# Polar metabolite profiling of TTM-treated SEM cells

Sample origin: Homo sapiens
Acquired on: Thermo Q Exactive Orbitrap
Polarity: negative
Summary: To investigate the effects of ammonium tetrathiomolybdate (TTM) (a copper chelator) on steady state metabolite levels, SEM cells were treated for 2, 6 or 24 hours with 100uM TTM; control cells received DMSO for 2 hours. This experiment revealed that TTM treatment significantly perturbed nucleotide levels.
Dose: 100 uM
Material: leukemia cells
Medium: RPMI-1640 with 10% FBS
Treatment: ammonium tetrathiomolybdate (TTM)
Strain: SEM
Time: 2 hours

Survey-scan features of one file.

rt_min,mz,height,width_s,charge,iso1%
6.77,421.098,4.1e5,29,-,-
6.77,493.100,3.8e5,23,-,-
6.77,114.019,3.6e5,24,-,-
6.77,357.046,3.4e5,36,-,-
6.77,350.090,3.4e5,21,-,-
6.77,284.077,3.0e5,13,-,-
6.79,277.037,2.7e6,13,-,-
6.79,249.061,1.6e6,33,-,-
6.79,433.043,1.5e6,17,-,-
6.79,202.040,1.3e6,7,-,-
6.79,347.042,1.3e6,20,-,-
6.79,172.029,1.3e6,8,-,-
6.79,156.030,9.7e5,16,-,-
6.79,355.051,8.9e5,13,-,-
6.79,153.019,7.4e5,37,-,-
6.79,276.041,6.4e5,15,-,-
6.79,387.037,4.9e5,15,-,-
6.79,112.040,4.7e5,29,-,-
6.79,323.040,4.4e5,14,-,-
6.79,397.062,4.3e5,10,-,-
6.79,361.041,3.9e5,10,-,-
6.79,169.025,3.9e5,10,-,-
6.79,167.035,3.7e5,7,-,-
6.79,342.083,3.3e5,12,-,-
6.79,154.051,3.2e5,36,-,-
6.79,257.066,3.1e5,14,-,-
6.79,587.110,3.0e5,10,-,-
6.79,381.970,2.7e5,15,-,-
6.80,377.053,3.4e6,13,-,-
6.80,363.037,3.2e6,13,-,-
6.80,191.056,8.8e5,23,-,-
6.80,381.084,7.6e5,18,-,-
6.80,124.040,6.0e5,36,-,-
6.80,301.037,5.3e5,20,-,-
6.80,365.072,5.1e5,44,-,-
6.80,330.083,4.7e5,25,-,-
6.80,151.040,3.7e5,39,-,-
6.80,111.045,3.4e5,14,-,-
6.82,155.046,2.7e6,17,-,-
6.82,198.040,1.5e6,17,-,-
6.82,376.057,9.6e5,10,-,-
6.82,132.030,9.5e5,20,-,-
6.82,362.041,8.1e5,13,-,-
6.82,394.080,7.8e5,14,-,-
6.82,408.095,5.3e5,28,-,-
6.82,393.067,4.7e5,15,-,-
6.82,320.079,4.0e5,30,-,-
6.84,396.969,2.6e6,9,-,-
6.84,463.053,2.3e6,12,1,15
6.84,75.006,9.0e5,3,-,-
6.84,556.981,8.6e5,14,1,32
6.84,172.991,6.4e5,9,-,-
6.84,127.076,5.5e5,21,-,-
6.84,462.056,5.4e5,12,-,-
6.84,219.014,4.8e5,16,-,-
6.84,418.067,4.0e5,15,-,-
6.84,398.093,3.3e5,13,-,-
6.84,130.051,3.1e5,17,-,-
6.84,425.056,3.1e5,14,-,-
6.86,419.063,1.8e6,14,-,-
6.86,244.014,1.3e6,10,-,-
6.86,275.056,1.2e6,9,-,-
6.86,304.048,7.6e5,14,-,-
6.86,332.030,6.2e5,25,-,-
6.86,192.981,5.1e5,9,-,-
6.86,364.041,4.5e5,13,-,-
6.86,246.042,4.2e5,12,-,-
6.86,112.985,4.1e5,28,-,-
6.86,248.029,3.9e5,22,-,-
6.86,137.035,3.6e5,44,-,-
6.86,392.100,3.6e5,17,-,-
6.86,464.085,3.3e5,16,-,-
6.86,494.095,3.2e5,8,-,-
6.86,375.037,3.1e5,7,-,-
6.86,405.047,3.0e5,15,-,-
6.86,88.988,2.0e5,8,-,-
6.88,276.053,3.1e6,9,-,-
6.88,330.015,2.8e6,9,-,-
6.88,289.056,2.4e6,38,-,-
6.88,349.058,2.3e6,17,1,11
6.88,116.071,2.2e6,14,-,-
6.88,354.067,2.0e6,8,-,-
6.88,361.057,1.9e6,14,-,-
6.88,171.066,1.3e6,21,-,-
6.88,505.063,8.9e5,12,-,-
6.88,409.062,8.8e5,12,-,-
6.88,380.100,7.7e5,12,-,-
6.88,240.062,7.5e5,17,-,-
6.88,401.053,7.3e5,12,-,-
6.88,335.078,6.3e5,23,-,-
6.88,348.062,5.9e5,24,-,-
6.88,241.035,5.5e5,39,-,-
6.88,332.042,4.9e5,13,-,-
6.88,378.056,4.7e5,10,-,-
6.88,335.089,3.8e5,5,-,-
6.88,134.046,3.8e5,16,-,-
6.88,317.032,3.6e5,18,-,-
6.88,432.046,3.6e5,16,-,-
6.88,161.002,3.5e5,9,-,-
6.88,178.982,3.0e5,6,-,-
6.88,74.025,3.0e5,10,-,-
6.90,323.025,3.3e6,9,1,11
6.90,305.032,2.9e6,18,-,-
6.90,270.073,2.7e6,16,1,13
6.90,333.027,2.4e6,18,1,13
6.90,71.014,2.3e6,15,-,-
6.90,122.085,2.3e6,15,-,-
6.90,189.040,2.0e6,38,-,-
6.90,144.030,1.3e6,15,-,-
6.90,364.069,9.5e5,25,-,-
6.90,163.013,8.8e5,14,-,-
6.90,393.095,7.5e5,8,-,-
6.90,304.035,7.3e5,18,-,-
6.90,431.063,4.7e5,14,-,-
6.90,397.098,3.4e5,23,-,-
6.90,469.082,2.2e5,6,-,-
6.92,131.035,2.6e6,16,-,-
6.92,309.082,1.7e6,23,-,-
6.92,126.905,8.7e5,21,-,-
6.92,441.088,7.2e5,14,-,-
6.92,237.124,6.4e5,91,-,-
6.92,115.003,5.3e5,31,-,-
6.92,439.072,4.7e5,21,-,-
6.92,417.048,4.6e5,18,-,-
6.92,387.820,4.6e5,20,-,-
6.92,390.084,2.9e5,17,-,-
6.94,186.040,4.5e5,32,-,-
6.94,83.014,2.9e5,12,-,-
6.94,227.201,2.8e5,12,-,-
6.96,161.045,1.0e6,18,-,-
6.96,387.056,4.8e5,42,-,-
6.96,365.009,3.1e5,7,-,-
6.96,99.045,2.5e5,12,-,-
6.98,307.066,3.6e6,27,-,-
6.98,361.022,1.4e6,10,-,-
6.98,336.074,1.1e6,18,-,-
6.98,86.025,5.1e5,20,-,-
6.98,225.040,3.7e5,36,-,-
6.98,290.068,2.5e5,15,-,-
6.98,353.036,2.4e5,5,-,-
7.00,296.475,4.7e5,20,-,-
7.00,211.024,3.7e5,25,-,-
7.00,360.025,3.4e5,10,-,-
7.00,332.070,3.2e5,15,-,-
7.00,184.061,2.7e5,12,-,-
7.00,293.087,2.5e5,29,-,-
7.02,221.066,1.4e6,17,-,-
7.02,174.040,7.5e5,32,-,-
7.02,115.040,7.2e5,62,-,-
7.02,226.035,3.4e5,17,-,-
7.02,135.945,3.0e5,8,-,-
7.04,359.062,3.5e6,32,1,17
7.04,334.077,6.6e5,16,-,-
7.04,375.056,6.2e5,42,-,-
7.04,300.072,5.4e5,42,-,-
7.04,254.066,5.4e5,28,-,-
7.04,142.051,5.3e5,24,-,-
7.04,298.056,4.4e5,38,-,-
7.04,392.064,3.9e5,17,-,-
7.04,223.024,3.8e5,16,-,-
7.04,321.046,3.6e5,21,-,-
7.04,358.077,2.9e5,16,-,-
7.04,327.056,2.1e5,8,-,-
7.05,247.045,2.8e6,43,-,-
7.05,152.996,1.8e6,14,-,-
7.05,347.062,1.2e6,23,-,-
7.05,593.958,1.1e6,22,1,27
7.05,200.056,5.6e5,57,-,-
7.05,391.052,4.8e5,17,-,-
7.05,272.041,4.8e5,20,-,-
7.05,216.051,4.3e5,43,-,-
7.05,213.051,4.0e5,30,-,-
7.05,337.077,3.6e5,47,-,-
7.05,285.061,2.9e5,14,-,-
7.05,405.084,2.9e5,21,-,-
7.05,453.088,2.9e5,13,-,-
7.05,283.045,2.7e5,17,-,-
7.05,100.985,2.5e5,18,-,-
7.05,281.051,2.3e5,12,-,-
7.07,335.043,2.6e6,7,-,-
7.07,307.047,2.6e6,18,-,-
7.07,120.070,1.7e6,13,-,-
7.07,365.053,1.3e6,8,-,-
7.07,313.020,1.2e6,18,-,-
7.07,275.979,1.1e6,12,-,-
7.07,273.976,9.3e5,12,2,37
7.07,343.067,6.4e5,20,-,-
7.07,172.958,6.2e5,15,-,-
7.07,141.019,5.7e5,42,-,-
7.07,334.046,5.4e5,12,-,-
7.07,126.019,4.6e5,40,-,-
7.07,133.014,4.4e5,21,-,-
7.07,318.082,4.3e5,37,-,-
7.07,308.070,4.2e5,24,-,-
7.07,428.932,4.0e5,7,-,-
7.07,285.024,4.0e5,16,-,-
7.07,239.019,3.9e5,36,-,-
7.07,197.009,3.9e5,25,-,-
7.07,268.046,3.8e5,40,-,-
7.07,169.098,3.5e5,22,-,-
